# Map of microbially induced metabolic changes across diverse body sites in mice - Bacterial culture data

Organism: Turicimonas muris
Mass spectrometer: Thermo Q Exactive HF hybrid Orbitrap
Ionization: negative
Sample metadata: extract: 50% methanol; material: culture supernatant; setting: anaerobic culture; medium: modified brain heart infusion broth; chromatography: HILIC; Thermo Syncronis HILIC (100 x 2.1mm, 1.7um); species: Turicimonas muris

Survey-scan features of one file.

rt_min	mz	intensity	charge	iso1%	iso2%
6.67	460.646	9.5e4	-	-	-
6.67	346.726	7.7e4	-	-	-
6.67	120.927	7.2e4	-	-	-
6.67	478.617	3.6e4	-	-	-
6.67	594.533	3.4e4	-	-	-
6.67	456.652	3.0e4	-	-	-
6.67	406.681	2.7e4	-	-	-
6.67	472.625	2.3e4	-	-	-
6.67	550.552	1.6e4	-	-	-
6.67	336.713	1.5e4	-	-	-
6.67	497.675	1.5e4	-	-	-
6.67	513.648	1.4e4	-	-	-
6.67	92.932	1.2e4	-	-	-
6.68	170.854	6.0e4	-	-	-
6.68	474.622	4.3e4	-	-	-
6.68	182.834	2.4e4	-	-	-
6.68	92.934	2.1e4	-	-	-
6.68	290.765	2.0e4	-	-	-
6.68	453.962	1.6e4	-	-	-
6.68	610.507	1.2e4	-	-	-
6.68	490.722	1.2e4	-	-	-
6.69	274.791	4.9e4	-	-	-
6.69	82.972	4.4e4	-	-	-
6.69	356.709	3.4e4	-	-	-
6.69	391.137	2.5e4	-	-	-
6.69	480.614	1.4e4	-	-	-
6.69	439.716	1.3e4	-	-	-
6.69	170.855	1.2e4	-	-	-
6.69	437.719	1.1e4	-	-	-
6.70	112.896	1.1e5	-	-	-
6.70	196.810	1.1e5	-	-	-
6.70	228.812	1.1e5	-	-	-
6.70	80.974	1.0e5	-	-	-
6.70	518.604	7.5e4	-	-	-
6.70	302.744	6.9e4	-	-	-
6.70	388.710	6.8e4	-	-	-
6.70	298.750	6.3e4	-	-	-
6.70	418.661	5.8e4	-	-	-
6.70	112.897	5.1e4	-	-	-
6.70	416.664	5.0e4	-	-	-
